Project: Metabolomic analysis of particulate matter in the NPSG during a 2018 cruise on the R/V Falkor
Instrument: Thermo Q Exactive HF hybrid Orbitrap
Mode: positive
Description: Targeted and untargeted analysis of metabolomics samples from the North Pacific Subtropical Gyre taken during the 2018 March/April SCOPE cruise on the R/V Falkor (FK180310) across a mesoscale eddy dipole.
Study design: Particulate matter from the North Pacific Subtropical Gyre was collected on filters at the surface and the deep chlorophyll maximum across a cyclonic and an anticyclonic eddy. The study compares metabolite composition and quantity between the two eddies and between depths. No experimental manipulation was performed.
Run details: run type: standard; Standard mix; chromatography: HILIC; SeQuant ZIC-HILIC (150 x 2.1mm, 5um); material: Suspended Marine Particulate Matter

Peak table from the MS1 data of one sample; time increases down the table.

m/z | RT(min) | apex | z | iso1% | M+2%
220.118 | 1.11 | 3.9e4 | - | - | -
330.191 | 1.11 | 3.7e4 | - | - | -
183.113 | 1.11 | 3.5e4 | - | - | -
227.090 | 1.11 | 3.3e4 | - | - | -
294.155 | 1.13 | 3.9e4 | - | - | -
387.200 | 1.13 | 3.2e4 | - | - | -
96.089 | 1.13 | 3.0e4 | - | - | -
438.270 | 1.17 | 3.9e4 | - | - | -
154.058 | 1.17 | 3.5e4 | - | - | -
272.186 | 1.17 | 3.4e4 | - | - | -
127.050 | 1.17 | 3.1e4 | - | - | -
316.176 | 1.19 | 5.0e4 | - | - | -
117.103 | 1.19 | 3.9e4 | - | - | -
199.181 | 1.19 | 3.8e4 | - | - | -
140.107 | 1.19 | 3.0e4 | - | - | -
286.165 | 1.22 | 3.7e4 | - | - | -
292.139 | 1.25 | 4.1e4 | - | - | -
114.066 | 1.26 | 1.0e5 | - | - | -
129.066 | 1.26 | 8.0e4 | - | - | -
103.051 | 1.26 | 7.3e4 | - | - | -
313.143 | 1.26 | 4.2e4 | - | - | -
183.161 | 1.26 | 4.1e4 | - | - | -
334.944 | 1.26 | 4.1e4 | - | - | -
332.170 | 1.26 | 3.8e4 | - | - | -
88.040 | 1.26 | 3.8e4 | - | - | -
226.144 | 1.26 | 3.7e4 | - | - | -
240.123 | 1.26 | 3.6e4 | - | - | -
191.093 | 1.26 | 3.2e4 | - | - | -
207.102 | 1.28 | 3.2e4 | - | - | -
149.133 | 1.30 | 4.9e4 | - | - | -
127.112 | 1.30 | 4.1e4 | - | - | -
228.131 | 1.30 | 3.2e4 | - | - | -
243.159 | 1.31 | 3.9e4 | - | - | -
295.190 | 1.31 | 3.7e4 | - | - | -
228.232 | 1.33 | 3.4e4 | - | - | -
229.107 | 1.36 | 4.9e4 | - | - | -
225.123 | 1.36 | 4.0e4 | - | - | -
142.123 | 1.36 | 3.8e4 | - | - | -
202.922 | 1.37 | 4.2e4 | - | - | -
450.270 | 1.37 | 3.6e4 | - | - | -
281.138 | 1.37 | 3.0e4 | - | - | -
177.114 | 1.39 | 3.9e4 | - | - | -
154.058 | 1.39 | 3.5e4 | - | - | -
165.102 | 1.40 | 3.6e4 | - | - | -
335.190 | 1.40 | 3.5e4 | - | - | -
105.074 | 1.40 | 3.2e4 | - | - | -
114.066 | 1.42 | 4.2e4 | - | - | -
105.045 | 1.43 | 4.3e4 | - | - | -
107.050 | 1.43 | 4.2e4 | - | - | -
228.131 | 1.43 | 4.1e4 | - | - | -
271.190 | 1.45 | 3.4e4 | - | - | -
162.103 | 1.45 | 3.3e4 | - | - | -
240.123 | 1.47 | 3.7e4 | - | - | -
159.117 | 1.47 | 3.3e4 | - | - | -
410.239 | 1.50 | 4.5e4 | - | - | -
292.139 | 1.51 | 4.3e4 | - | - | -
126.041 | 1.51 | 4.2e4 | - | - | -
249.185 | 1.51 | 4.2e4 | - | - | -
183.113 | 1.51 | 4.0e4 | - | - | -
102.067 | 1.53 | 6.3e4 | - | - | -
96.056 | 1.53 | 5.5e4 | - | - | -
288.290 | 1.53 | 3.7e4 | - | - | -
226.108 | 1.56 | 5.1e4 | - | - | -
228.159 | 1.56 | 4.4e4 | - | - | -
119.090 | 1.56 | 4.0e4 | - | - | -
286.165 | 1.56 | 3.8e4 | - | - | -
102.128 | 1.56 | 3.5e4 | - | - | -
393.286 | 1.57 | 7.3e4 | - | - | -
460.150 | 1.57 | 5.8e4 | - | - | -
97.040 | 1.57 | 5.2e4 | - | - | -
279.158 | 1.57 | 5.2e4 | - | - | -
185.154 | 1.57 | 4.6e4 | - | - | -
105.045 | 1.57 | 4.6e4 | - | - | -
290.269 | 1.57 | 4.2e4 | - | - | -
167.118 | 1.57 | 4.2e4 | - | - | -
184.105 | 1.57 | 3.7e4 | - | - | -
415.091 | 1.59 | 1.1e5 | - | - | -
133.032 | 1.59 | 9.8e4 | - | - | -
265.056 | 1.59 | 8.9e4 | - | - | -
283.067 | 1.59 | 6.5e4 | - | - | -
328.125 | 1.59 | 6.0e4 | - | - | -
223.097 | 1.59 | 5.2e4 | - | - | -
226.144 | 1.59 | 4.2e4 | - | - | -
180.045 | 1.59 | 3.5e4 | - | - | -
122.547 | 1.60 | 3.5e4 | - | - | -
335.978 | 1.60 | 3.3e4 | - | - | -
445.233 | 1.62 | 6.7e4 | - | - | -
325.163 | 1.62 | 5.0e4 | - | - | -
313.143 | 1.62 | 4.4e4 | - | - | -
434.239 | 1.62 | 3.9e4 | - | - | -
127.050 | 1.62 | 3.3e4 | - | - | -
316.212 | 1.64 | 1.1e5 | - | - | -
267.121 | 1.64 | 6.8e4 | - | - | -
432.238 | 1.64 | 6.1e4 | - | - | -
334.023 | 1.64 | 4.6e4 | - | - | -
295.190 | 1.64 | 4.3e4 | - | - | -
442.869 | 1.64 | 3.3e4 | - | - | -
390.212 | 1.65 | 5.1e4 | - | - | -
253.180 | 1.65 | 5.1e4 | - | - | -
418.244 | 1.65 | 4.7e4 | - | - | -
164.082 | 1.65 | 3.8e4 | - | - | -
259.154 | 1.65 | 3.6e4 | - | - | -
283.115 | 1.67 | 8.2e4 | - | - | -
220.100 | 1.67 | 7.6e4 | - | - | -
277.199 | 1.67 | 5.1e4 | - | - | -
192.102 | 1.67 | 4.8e4 | - | - | -
346.186 | 1.67 | 4.4e4 | - | - | -
142.123 | 1.67 | 4.2e4 | - | - | -
114.066 | 1.67 | 3.8e4 | - | - | -
177.055 | 1.67 | 3.4e4 | - | - | -
137.071 | 1.68 | 4.0e4 | - | - | -
83.086 | 1.68 | 3.7e4 | - | - | -
272.186 | 1.70 | 4.7e4 | - | - | -
149.060 | 1.70 | 4.5e4 | - | - | -
218.103 | 1.70 | 4.4e4 | - | - | -
117.091 | 1.70 | 4.4e4 | - | - | -
181.109 | 1.70 | 4.2e4 | - | - | -
225.149 | 1.71 | 5.6e4 | - | - | -
179.143 | 1.71 | 4.8e4 | - | - | -
383.205 | 1.71 | 3.6e4 | - | - | -
199.181 | 1.71 | 3.6e4 | - | - | -
163.133 | 1.73 | 6.2e4 | - | - | -
160.097 | 1.76 | 9.3e4 | - | - | -
114.055 | 1.76 | 4.0e4 | - | - | -
228.131 | 1.76 | 3.5e4 | - | - | -
290.269 | 1.77 | 4.3e4 | - | - | -
264.181 | 1.77 | 4.0e4 | - | - | -
216.086 | 1.77 | 3.6e4 | - | - | -
180.102 | 1.79 | 1.2e5 | - | - | -
146.118 | 1.79 | 5.9e4 | - | - | -
120.081 | 1.79 | 5.5e4 | - | - | -
295.152 | 1.79 | 4.0e4 | - | - | -
173.081 | 1.79 | 3.8e4 | - | - | -
186.160 | 1.79 | 3.6e4 | - | - | -
325.201 | 1.80 | 5.2e4 | - | - | -
99.092 | 1.82 | 4.1e4 | - | - | -
191.107 | 1.84 | 4.2e4 | - | - | -
113.096 | 1.85 | 5.4e4 | - | - | -
119.069 | 1.85 | 4.5e4 | - | - | -
95.050 | 1.87 | 7.3e4 | - | - | -
159.117 | 1.87 | 4.8e4 | - | - | -
301.126 | 1.87 | 4.6e4 | - | - | -
376.196 | 1.87 | 4.3e4 | - | - | -
243.159 | 1.87 | 4.1e4 | - | - | -
310.186 | 1.87 | 3.9e4 | - | - | -
450.270 | 1.87 | 3.8e4 | - | - | -
346.063 | 1.88 | 6.6e4 | - | - | -
283.067 | 1.88 | 5.7e4 | - | - | -
105.045 | 1.88 | 5.0e4 | - | - | -
367.011 | 1.88 | 4.4e4 | - | - | -
140.107 | 1.88 | 4.0e4 | - | - | -
286.165 | 1.88 | 3.8e4 | - | - | -
134.071 | 1.88 | 3.7e4 | - | - | -
203.092 | 1.88 | 3.6e4 | - | - | -
161.132 | 1.88 | 3.5e4 | - | - | -
246.170 | 1.90 | 1.1e5 | - | - | -
133.032 | 1.90 | 7.7e4 | - | - | -
300.093 | 1.90 | 6.5e4 | - | - | -
343.174 | 1.90 | 6.1e4 | - | - | -
337.205 | 1.90 | 4.9e4 | - | - | -
334.023 | 1.90 | 4.8e4 | - | - | -
357.191 | 1.90 | 4.5e4 | - | - | -
304.212 | 1.90 | 4.4e4 | - | - | -
221.117 | 1.90 | 4.3e4 | - | - | -
106.066 | 1.90 | 4.1e4 | - | - | -
346.186 | 1.90 | 4.1e4 | - | - | -
96.045 | 1.90 | 3.7e4 | - | - | -
251.127 | 1.91 | 6.0e4 | - | - | -
207.138 | 1.91 | 4.9e4 | - | - | -
173.117 | 1.91 | 4.5e4 | - | - | -
165.102 | 1.91 | 4.3e4 | - | - | -
399.200 | 1.91 | 4.2e4 | - | - | -
163.133 | 1.91 | 3.8e4 | - | - | -
271.190 | 1.91 | 3.7e4 | - | - | -
83.050 | 1.93 | 4.7e4 | - | - | -
226.144 | 1.93 | 3.9e4 | - | - | -
275.149 | 1.95 | 5.0e4 | - | - | -
192.160 | 1.96 | 5.6e4 | - | - | -
128.107 | 1.96 | 3.8e4 | - | - | -
143.107 | 1.98 | 5.5e4 | - | - | -
183.113 | 1.98 | 4.5e4 | - | - | -
105.045 | 1.98 | 4.4e4 | - | - | -
226.180 | 1.99 | 9.1e4 | - | - | -
284.295 | 1.99 | 5.8e4 | - | - | -
264.181 | 1.99 | 4.0e4 | - | - | -
196.097 | 2.01 | 7.1e4 | - | - | -
244.191 | 2.01 | 6.3e4 | - | - | -
167.143 | 2.01 | 5.0e4 | - | - | -
165.127 | 2.01 | 5.0e4 | - | - | -
295.152 | 2.02 | 3.6e4 | - | - | -
396.223 | 2.02 | 3.2e4 | - | - | -
338.217 | 2.04 | 6.0e4 | - | - | -
137.060 | 2.04 | 4.4e4 | - | - | -
434.238 | 2.04 | 4.0e4 | - | - | -
152.128 | 2.06 | 5.3e4 | - | - | -
137.107 | 2.06 | 4.1e4 | - | - | -
355.174 | 2.06 | 3.9e4 | - | - | -
167.154 | 2.10 | 4.8e4 | - | - | -
383.104 | 2.10 | 4.0e4 | - | - | -
144.102 | 2.12 | 1.1e5 | - | - | -
195.123 | 2.12 | 1.0e5 | - | - | -
422.239 | 2.12 | 5.0e4 | - | - | -
223.097 | 2.12 | 4.8e4 | - | - | -
360.238 | 2.12 | 4.7e4 | - | - | -
442.869 | 2.12 | 4.2e4 | - | - | -
223.046 | 2.12 | 4.0e4 | - | - | -
206.043 | 2.13 | 8.7e4 | - | - | -
253.191 | 2.13 | 6.9e4 | - | - | -
311.073 | 2.13 | 6.8e4 | - | - | -
270.047 | 2.13 | 5.6e4 | - | - | -
264.181 | 2.13 | 4.5e4 | - | - | -
129.066 | 2.13 | 4.1e4 | - | - | -
285.131 | 2.15 | 7.5e4 | - | - | -
137.082 | 2.15 | 5.0e4 | - | - | -
225.123 | 2.15 | 4.8e4 | - | - | -
331.175 | 2.15 | 3.8e4 | - | - | -
148.097 | 2.16 | 5.5e4 | - | - | -
207.124 | 2.16 | 4.1e4 | - | - | -
117.091 | 2.16 | 4.1e4 | - | - | -
165.102 | 2.16 | 3.8e4 | - | - | -
101.080 | 2.16 | 3.7e4 | - | - | -
404.228 | 2.16 | 3.4e4 | - | - | -
169.050 | 2.18 | 1.0e5 | - | - | -
217.107 | 2.18 | 1.0e5 | - | - | -
210.113 | 2.18 | 8.2e4 | - | - | -
168.102 | 2.18 | 7.5e4 | - | - | -
301.126 | 2.18 | 7.1e4 | - | - | -
287.148 | 2.18 | 6.2e4 | - | - | -
294.155 | 2.18 | 5.5e4 | - | - | -
143.070 | 2.18 | 5.4e4 | - | - | -
346.186 | 2.18 | 5.3e4 | - | - | -
127.112 | 2.18 | 5.2e4 | - | - | -
142.123 | 2.18 | 4.6e4 | - | - | -
214.144 | 2.18 | 4.6e4 | - | - | -
164.082 | 2.18 | 4.6e4 | - | - | -
193.109 | 2.18 | 3.9e4 | - | - | -
168.113 | 2.18 | 3.8e4 | - | - | -
259.154 | 2.18 | 3.8e4 | - | - | -
147.080 | 2.18 | 3.6e4 | - | - | -
167.071 | 2.19 | 1.0e5 | - | - | -
95.050 | 2.19 | 8.3e4 | - | - | -
211.096 | 2.19 | 8.3e4 | - | - | -
156.102 | 2.19 | 7.8e4 | - | - | -
227.091 | 2.19 | 7.7e4 | - | - | -
261.133 | 2.19 | 7.5e4 | - | - | -
246.134 | 2.19 | 7.2e4 | - | - | -
231.123 | 2.19 | 7.0e4 | - | - | -
207.102 | 2.19 | 6.7e4 | - | - | -
229.107 | 2.19 | 6.3e4 | - | - | -
198.149 | 2.19 | 6.1e4 | - | - | -
199.133 | 2.19 | 6.0e4 | - | - | -
297.131 | 2.19 | 5.6e4 | - | - | -
183.113 | 2.19 | 5.6e4 | - | - | -
226.144 | 2.19 | 5.4e4 | - | - | -
374.217 | 2.19 | 5.3e4 | - | - | -
189.113 | 2.19 | 5.1e4 | - | - | -
318.155 | 2.19 | 5.1e4 | - | - | -
332.170 | 2.19 | 4.9e4 | - | - | -
126.091 | 2.19 | 4.5e4 | - | - | -
259.118 | 2.19 | 4.5e4 | - | - | -
240.123 | 2.19 | 4.2e4 | - | - | -
286.165 | 2.19 | 4.2e4 | - | - | -
119.069 | 2.19 | 4.0e4 | - | - | -
424.254 | 2.19 | 3.9e4 | - | - | -
244.118 | 2.19 | 3.8e4 | - | - | -
187.097 | 2.21 | 9.8e4 | - | - | -
202.108 | 2.21 | 5.9e4 | - | - | -
261.121 | 2.21 | 4.8e4 | - | - | -
191.107 | 2.21 | 4.7e4 | - | - | -
315.301 | 2.22 | 9.1e4 | - | - | -
232.118 | 2.22 | 6.5e4 | - | - | -
220.118 | 2.22 | 6.1e4 | - | - | -
297.169 | 2.22 | 5.7e4 | - | - | -
188.092 | 2.22 | 4.9e4 | - | - | -
272.150 | 2.22 | 4.9e4 | - | - | -
126.103 | 2.22 | 4.6e4 | - | - | -
137.071 | 2.22 | 4.2e4 | - | - | -
193.134 | 2.22 | 4.1e4 | - | - | -
184.097 | 2.22 | 3.8e4 | - | - | -
212.128 | 2.24 | 1.2e5 | - | - | -
225.207 | 2.24 | 1.1e5 | - | - | -
226.108 | 2.24 | 8.8e4 | - | - | -
228.123 | 2.24 | 8.4e4 | - | - | -
151.075 | 2.24 | 8.4e4 | - | - | -
250.129 | 2.24 | 8.3e4 | - | - | -
284.927 | 2.24 | 7.5e4 | - | - | -
173.081 | 2.24 | 6.7e4 | - | - | -
211.144 | 2.24 | 6.7e4 | - | - | -
138.103 | 2.24 | 6.7e4 | - | - | -
224.128 | 2.24 | 5.6e4 | - | - | -
218.103 | 2.24 | 5.2e4 | - | - | -
172.181 | 2.24 | 4.8e4 | - | - | -
147.092 | 2.24 | 4.8e4 | - | - | -
136.022 | 2.24 | 4.6e4 | - | - | -
105.074 | 2.24 | 4.6e4 | - | - | -
96.958 | 2.24 | 4.3e4 | - | - | -
134.071 | 2.24 | 4.2e4 | - | - | -
329.280 | 2.24 | 3.9e4 | - | - | -
138.055 | 2.24 | 3.7e4 | - | - | -
438.270 | 2.24 | 3.4e4 | - | - | -
95.049 | 2.25 | 7.1e4 | - | - | -
100.040 | 2.25 | 4.3e4 | - | - | -
114.055 | 2.25 | 3.9e4 | - | - | -
92.034 | 2.25 | 3.8e4 | - | - | -
244.935 | 2.27 | 9.1e4 | - | - | -
130.134 | 2.27 | 3.1e4 | - | - | -
219.989 | 2.29 | 1.0e5 | - | - | -
105.066 | 2.30 | 4.0e4 | - | - | -
253.180 | 2.30 | 3.7e4 | - | - | -
127.112 | 2.32 | 4.7e4 | - | - | -
153.074 | 2.33 | 8.7e4 | - | - | -
140.004 | 2.33 | 7.9e4 | - | - | -
181.026 | 2.33 | 4.3e4 | - | - | -
198.149 | 2.33 | 3.9e4 | - | - | -
318.166 | 2.35 | 5.7e4 | - | - | -
180.044 | 2.36 | 9.4e4 | - | - | -
166.071 | 2.36 | 7.8e4 | - | - | -
197.008 | 2.36 | 7.6e4 | - | - | -
269.011 | 2.36 | 7.1e4 | - | - | -
143.067 | 2.36 | 6.4e4 | - | - | -
88.040 | 2.36 | 5.6e4 | - | - | -
223.987 | 2.36 | 5.0e4 | - | - | -
142.086 | 2.36 | 4.5e4 | - | - | -
332.170 | 2.36 | 3.7e4 | - | - | -
177.113 | 2.36 | 3.4e4 | - | - | -
204.087 | 2.38 | 1.1e5 | - | - | -
119.036 | 2.38 | 8.0e4 | - | - | -
237.987 | 2.38 | 8.0e4 | - | - | -
101.026 | 2.38 | 7.3e4 | - | - | -
239.021 | 2.38 | 6.5e4 | - | - | -
126.078 | 2.38 | 6.5e4 | - | - | -
168.044 | 2.38 | 6.2e4 | - | - | -
95.049 | 2.38 | 6.2e4 | - | - | -
548.077 | 2.38 | 5.2e4 | - | - | -
106.066 | 2.38 | 4.9e4 | - | - | -
253.049 | 2.38 | 4.9e4 | - | - | -
138.055 | 2.38 | 4.8e4 | - | - | -
187.945 | 2.38 | 4.6e4 | - | - | -
137.984 | 2.38 | 4.3e4 | - | - | -
102.022 | 2.39 | 6.0e4 | - | - | -
103.051 | 2.39 | 4.8e4 | - | - | -
165.063 | 2.39 | 4.7e4 | - | - | -
155.982 | 2.39 | 4.6e4 | - | - | -
302.925 | 2.39 | 4.5e4 | - | - | -
186.076 | 2.39 | 4.4e4 | - | - | -
165.051 | 2.39 | 3.4e4 | - | - | -
172.097 | 2.41 | 6.8e4 | - | - | -
115.123 | 2.41 | 6.1e4 | - | - | -
115.087 | 2.41 | 3.4e4 | - | - | -
158.015 | 2.42 | 5.7e4 | - | - | -
102.067 | 2.42 | 4.4e4 | - | - | -
96.056 | 2.42 | 4.1e4 | - | - | -
90.055 | 2.44 | 4.3e4 | - | - | -
216.086 | 2.44 | 4.2e4 | - | - | -
172.181 | 2.44 | 4.0e4 | - | - | -
222.953 | 2.44 | 3.4e4 | - | - | -
105.045 | 2.45 | 5.4e4 | - | - | -
114.066 | 2.45 | 4.3e4 | - | - | -
128.107 | 2.45 | 3.5e4 | - | - | -
181.108 | 2.45 | 3.3e4 | - | - | -
92.034 | 2.47 | 5.0e4 | - | - | -
161.999 | 2.47 | 3.2e4 | - | - | -
167.047 | 2.48 | 5.1e4 | - | - | -
119.090 | 2.48 | 4.8e4 | - | - | -
102.128 | 2.48 | 3.9e4 | - | - | -
145.979 | 2.48 | 3.6e4 | - | - | -
228.159 | 2.51 | 3.9e4 | - | - | -
224.128 | 2.51 | 3.8e4 | - | - | -
127.062 | 2.51 | 3.5e4 | - | - | -
271.190 | 2.51 | 3.3e4 | - | - | -
120.028 | 2.53 | 8.3e4 | - | - | -
95.049 | 2.53 | 6.6e4 | - | - | -
288.067 | 2.53 | 6.0e4 | - | - | -
337.205 | 2.53 | 4.4e4 | - | - | -
73.011 | 2.53 | 3.9e4 | - | - | -
192.102 | 2.53 | 3.7e4 | - | - | -
207.138 | 2.55 | 3.8e4 | - | - | -
306.093 | 2.56 | 1.0e5 | - | - | -
305.059 | 2.56 | 7.8e4 | - | - | -
96.045 | 2.56 | 4.6e4 | - | - | -
378.249 | 2.56 | 4.5e4 | - | - | -
327.142 | 2.56 | 3.8e4 | - | - | -
221.117 | 2.56 | 3.7e4 | - | - | -
318.155 | 2.56 | 3.7e4 | - | - | -
123.965 | 2.56 | 3.6e4 | - | - | -
413.987 | 2.58 | 4.8e4 | - | - | -
199.181 | 2.58 | 4.3e4 | - | - | -
340.348 | 2.58 | 3.7e4 | - | - | -
207.124 | 2.58 | 3.7e4 | - | - | -
192.138 | 2.58 | 3.4e4 | - | - | -
330.191 | 2.58 | 3.2e4 | - | - | -
147.080 | 2.59 | 3.2e4 | - | - | -
117.055 | 2.61 | 6.4e4 | - | - | -
81.034 | 2.61 | 5.2e4 | - | - | -
442.869 | 2.64 | 4.5e4 | - | - | -
265.080 | 2.65 | 5.8e4 | - | - | -
243.098 | 2.67 | 8.7e4 | - | - | -
418.244 | 2.67 | 4.6e4 | - | - | -
450.270 | 2.67 | 4.1e4 | - | - | -
299.185 | 2.67 | 3.7e4 | - | - | -
